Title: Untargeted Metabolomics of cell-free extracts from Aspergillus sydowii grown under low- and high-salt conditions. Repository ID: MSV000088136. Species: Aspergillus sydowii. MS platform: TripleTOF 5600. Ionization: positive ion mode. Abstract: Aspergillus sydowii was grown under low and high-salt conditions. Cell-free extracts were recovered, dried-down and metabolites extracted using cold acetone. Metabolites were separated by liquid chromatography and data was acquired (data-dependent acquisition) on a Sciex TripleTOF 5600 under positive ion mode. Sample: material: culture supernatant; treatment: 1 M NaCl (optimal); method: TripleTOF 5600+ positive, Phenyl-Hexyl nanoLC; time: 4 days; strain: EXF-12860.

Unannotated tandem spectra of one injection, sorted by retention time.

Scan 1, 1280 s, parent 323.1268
277.087 (100), 193.064 (24), 259.073 (12), 235.160 (10), 267.148 (8), 233.056 (6), 231.078 (4), 235.074 (4), 267.115 (4), 242.128 (4), 287.203 (4), 305.255 (4), 277.224 (3), 211.100 (3), 249.086 (3), 214.130 (2), 279.061 (2), 221.111 (2), 205.099 (2), 237.175 (2), 277.201 (2)

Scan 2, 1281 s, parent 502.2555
60.058 (100), 502.253 (29), 457.207 (10), 215.169 (7), 119.081 (7), 278.189 (5), 457.220 (3), 443.332 (3)

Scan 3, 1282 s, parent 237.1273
219.157 (100), 217.141 (91), 91.055 (3)

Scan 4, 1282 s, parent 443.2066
119.085 (100), 443.207 (24), 91.054 (3)

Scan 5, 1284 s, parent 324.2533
236.171 (100), 307.181 (64), 235.167 (37), 193.069 (35), 278.084 (31), 236.064 (24), 268.124 (21), 307.222 (21), 243.124 (18), 202.113 (16), 159.113 (14), 149.025 (14), 261.184 (14), 235.141 (13), 161.138 (11), 278.099 (5), 268.112 (5)

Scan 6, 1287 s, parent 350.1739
350.175 (100), 136.053 (73), 256.154 (15), 124.113 (10), 123.117 (4), 218.129 (3), 162.067 (3)

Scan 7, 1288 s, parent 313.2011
313.201 (100), 231.120 (40), 149.044 (12), 235.174 (3), 249.142 (2), 207.172 (2), 121.013 (2), 149.023 (2), 91.056 (1), 187.097 (1), 295.224 (1)

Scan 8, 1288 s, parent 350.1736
350.172 (100), 136.052 (67), 256.155 (12), 124.112 (9), 218.130 (4), 162.065 (3), 123.116 (2)

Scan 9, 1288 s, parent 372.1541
356.070 (100), 267.998 (44), 314.198 (17), 266.997 (17), 372.149 (11), 73.048 (7), 282.052 (4), 340.039 (2), 355.072 (2), 284.182 (2)

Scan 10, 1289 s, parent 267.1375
219.139 (100), 267.141 (85), 221.157 (77), 207.172 (34), 247.174 (29), 249.127 (24), 249.184 (17), 218.140 (14), 220.163 (10), 235.173 (10), 189.091 (9), 105.034 (6), 221.117 (5), 147.081 (5), 161.058 (4), 119.088 (4), 171.075 (4), 189.164 (4), 85.066 (3), 91.057 (3), 150.031 (3), 221.091 (3), 107.090 (3), 143.085 (3), 129.072 (3), 217.124 (3), 217.136 (3), 136.062 (3), 145.100 (2), 220.152 (2), 137.133 (2), 161.097 (2)

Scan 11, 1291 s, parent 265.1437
217.141 (100), 219.157 (81), 245.173 (26), 247.188 (16), 149.024 (6), 91.055 (3)

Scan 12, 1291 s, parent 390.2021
60.058 (100), 390.206 (43), 373.093 (25), 357.066 (21), 224.062 (17), 372.197 (14), 282.047 (14), 207.032 (11), 61.021 (4), 223.061 (3)

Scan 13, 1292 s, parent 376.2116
323.019 (100), 360.064 (29), 376.215 (19), 353.144 (10), 272.016 (9), 99.049 (5), 113.060 (5), 321.131 (5), 302.223 (4), 271.987 (2)

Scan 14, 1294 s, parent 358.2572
358.258 (100), 168.172 (28), 182.187 (22), 200.200 (19), 183.191 (3), 159.072 (1), 126.128 (1), 99.107 (1)

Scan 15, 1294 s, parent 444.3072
299.159 (100), 399.251 (75), 199.073 (50), 315.179 (29), 427.298 (17), 143.008 (7), 101.097 (7), 277.231 (5), 177.110 (5), 225.090 (4), 147.081 (4), 243.098 (3), 57.074 (3), 315.206 (2), 209.120 (2), 427.338 (2)

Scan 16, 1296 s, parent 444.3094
299.161 (100), 399.253 (95), 199.071 (53), 315.172 (29), 427.308 (16), 427.324 (9), 277.218 (7), 101.096 (6), 427.292 (6), 143.007 (5), 57.074 (4), 209.124 (4), 317.127 (4), 281.025 (4), 177.108 (4), 209.113 (4), 234.009 (3)

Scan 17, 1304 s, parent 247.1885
245.172 (100), 247.192 (99), 229.196 (15), 119.086 (14), 188.014 (13), 158.973 (8), 201.109 (8), 131.087 (7), 185.130 (6), 206.017 (5), 91.054 (4), 201.180 (4), 188.988 (4), 230.162 (3), 229.121 (3), 229.168 (3), 71.087 (3), 159.047 (3), 155.102 (3), 143.012 (3), 131.953 (2), 201.163 (2), 163.092 (2), 57.072 (2)

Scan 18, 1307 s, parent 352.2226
60.058 (100), 352.224 (49), 293.165 (23), 138.052 (9), 292.096 (4)

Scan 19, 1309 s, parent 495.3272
217.141 (100), 219.157 (73), 441.811 (11), 495.330 (4), 91.055 (3), 453.325 (3), 187.091 (3), 245.173 (2), 161.094 (2), 135.065 (2), 279.143 (2)

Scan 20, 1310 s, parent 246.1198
202.095 (100), 200.065 (56), 211.127 (47), 159.032 (45), 211.172 (43), 57.072 (41), 204.917 (41), 229.155 (38), 187.984 (29), 211.098 (26), 205.068 (26), 201.122 (15), 60.058 (11), 58.070 (11), 98.975 (11), 181.067 (10), 158.034 (9), 158.103 (9), 228.162 (5), 228.179 (5), 205.004 (5), 158.063 (4), 158.117 (4)

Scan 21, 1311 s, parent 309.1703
161.097 (100), 203.105 (39), 221.158 (22), 219.142 (20), 267.198 (14), 221.119 (11), 220.158 (5), 247.180 (5), 175.113 (5), 249.180 (5), 272.880 (3), 291.193 (3), 249.198 (3), 217.147 (2), 221.191 (2), 218.138 (2)

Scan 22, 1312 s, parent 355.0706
355.070 (100), 267.000 (33), 73.049 (6), 231.077 (6), 319.233 (3), 254.885 (3), 281.042 (2), 268.987 (2), 253.140 (2), 287.138 (2), 281.056 (2), 314.227 (2), 309.162 (2), 250.974 (1), 209.143 (1), 313.902 (1), 279.196 (1), 272.881 (1), 153.094 (1), 258.872 (1), 125.107 (1), 175.017 (1), 295.890 (1), 285.005 (1), 258.855 (1)

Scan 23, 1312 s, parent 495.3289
217.139 (100), 219.156 (60), 441.813 (15), 441.785 (10), 259.169 (6), 213.108 (5), 91.058 (5), 161.097 (4), 453.292 (3), 495.336 (3), 127.091 (2), 177.114 (2), 157.101 (2)

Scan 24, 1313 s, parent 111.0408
111.044 (100), 69.072 (85), 93.070 (8), 55.058 (7), 79.000 (5), 70.000 (5), 90.032 (4), 69.994 (3), 70.023 (2)

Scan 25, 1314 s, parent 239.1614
239.161 (100), 221.154 (21), 219.138 (16), 197.086 (3), 193.042 (3), 161.059 (2), 219.160 (2), 218.140 (2), 165.011 (2), 196.084 (1), 203.121 (1), 143.078 (1), 61.034 (1)

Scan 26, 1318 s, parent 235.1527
217.194 (100), 175.147 (28), 151.060 (25), 177.166 (17), 123.044 (15), 179.100 (14), 193.121 (13), 165.070 (11), 217.133 (11), 179.115 (11), 95.086 (9), 217.111 (8), 219.131 (7), 189.987 (7), 193.923 (6), 233.137 (6), 149.132 (6), 161.136 (6), 191.169 (5), 57.070 (5), 149.034 (5), 142.997 (5), 141.104 (5), 133.100 (5), 139.113 (5), 188.974 (4), 165.085 (4), 161.099 (4), 158.975 (4), 147.129 (3), 107.084 (3), 218.102 (3), 217.142 (3), 191.183 (3), 169.064 (2), 165.127 (2)

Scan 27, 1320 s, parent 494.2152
494.210 (100), 136.054 (82), 400.190 (30), 378.172 (19), 162.070 (15), 439.810 (3), 124.118 (2)

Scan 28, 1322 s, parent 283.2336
256.228 (100), 265.213 (18), 210.222 (12), 237.229 (11), 265.246 (5), 265.175 (5), 242.072 (5), 219.211 (5), 241.994 (4), 247.249 (3), 217.139 (3), 192.945 (3), 236.987 (3), 247.231 (3), 135.120 (2), 265.135 (2), 114.965 (2), 195.943 (2), 265.055 (2)

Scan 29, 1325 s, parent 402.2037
60.058 (100), 295.113 (45), 384.158 (23), 358.228 (22), 356.279 (22), 328.268 (21), 301.150 (20), 329.204 (16), 303.150 (15), 258.245 (9), 361.197 (8), 361.181 (6), 356.144 (6), 147.060 (4)

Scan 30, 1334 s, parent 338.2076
60.058 (100), 281.046 (50), 321.320 (17), 303.313 (11), 243.188 (10), 321.203 (9), 239.168 (7), 135.118 (6), 303.192 (3), 297.072 (3)

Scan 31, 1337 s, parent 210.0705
145.002 (100), 180.953 (69), 57.072 (51), 140.037 (30), 121.047 (28), 150.138 (16), 83.090 (6)

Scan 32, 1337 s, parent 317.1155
271.261 (100), 189.125 (28), 273.057 (27), 229.022 (25), 195.140 (23), 264.013 (13), 85.101 (7)

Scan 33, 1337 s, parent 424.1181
424.122 (100), 278.024 (66), 306.092 (65), 232.015 (57), 379.082 (53), 249.018 (52), 322.018 (31), 149.022 (30), 248.950 (29), 407.330 (24), 221.951 (18), 221.963 (17), 220.985 (17), 237.022 (15), 278.067 (15), 206.043 (14), 383.097 (12), 163.950 (12), 337.110 (11), 383.081 (10), 105.036 (10), 278.097 (9), 257.244 (8), 378.255 (8), 220.958 (8), 296.183 (7), 181.003 (7), 177.114 (7), 265.082 (7), 234.036 (6), 133.085 (6), 250.041 (6), 335.090 (6), 249.039 (5), 224.980 (5), 194.968 (4)

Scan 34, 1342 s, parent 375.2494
375.246 (100), 359.073 (16), 359.053 (11), 268.998 (7), 357.270 (6), 271.004 (4), 357.245 (4), 329.178 (4), 247.174 (3), 313.266 (3), 329.262 (1), 270.989 (1)

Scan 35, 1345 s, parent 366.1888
366.190 (100), 319.193 (74), 197.077 (54), 348.290 (25), 130.161 (21), 321.174 (5), 277.221 (5), 348.198 (4), 339.102 (4), 320.296 (4), 88.075 (4), 292.233 (4), 310.221 (3), 297.205 (3), 349.291 (2), 133.090 (2), 289.220 (2), 60.059 (2), 156.137 (2)

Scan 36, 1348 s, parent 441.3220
315.179 (100), 441.328 (55), 291.235 (45), 133.085 (41), 367.794 (37), 165.091 (37), 247.208 (33), 209.114 (26), 121.067 (19), 315.202 (18), 89.061 (14), 177.111 (12), 227.117 (12), 421.098 (8), 71.090 (8), 335.259 (7), 149.092 (6), 135.076 (6), 85.107 (6), 121.059 (4), 113.108 (4), 247.192 (4), 57.077 (4), 163.111 (3), 395.200 (3), 335.132 (2)

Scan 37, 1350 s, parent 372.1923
356.071 (100), 267.999 (44), 266.998 (16), 73.048 (6), 282.051 (4), 355.070 (3), 269.976 (2)

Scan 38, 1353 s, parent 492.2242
410.129 (100), 60.059 (29), 369.114 (13), 369.088 (11), 428.153 (11), 246.101 (4), 351.129 (4), 339.059 (3), 299.026 (3), 428.132 (3), 297.011 (3), 409.096 (2)

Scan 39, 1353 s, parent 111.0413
69.072 (100), 111.041 (95), 79.001 (13), 55.056 (12), 69.995 (11), 90.029 (7), 93.068 (3), 55.063 (3)

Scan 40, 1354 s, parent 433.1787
119.086 (100), 351.127 (37), 351.160 (5), 392.161 (4), 369.150 (4), 369.133 (3), 369.172 (3), 243.101 (3)
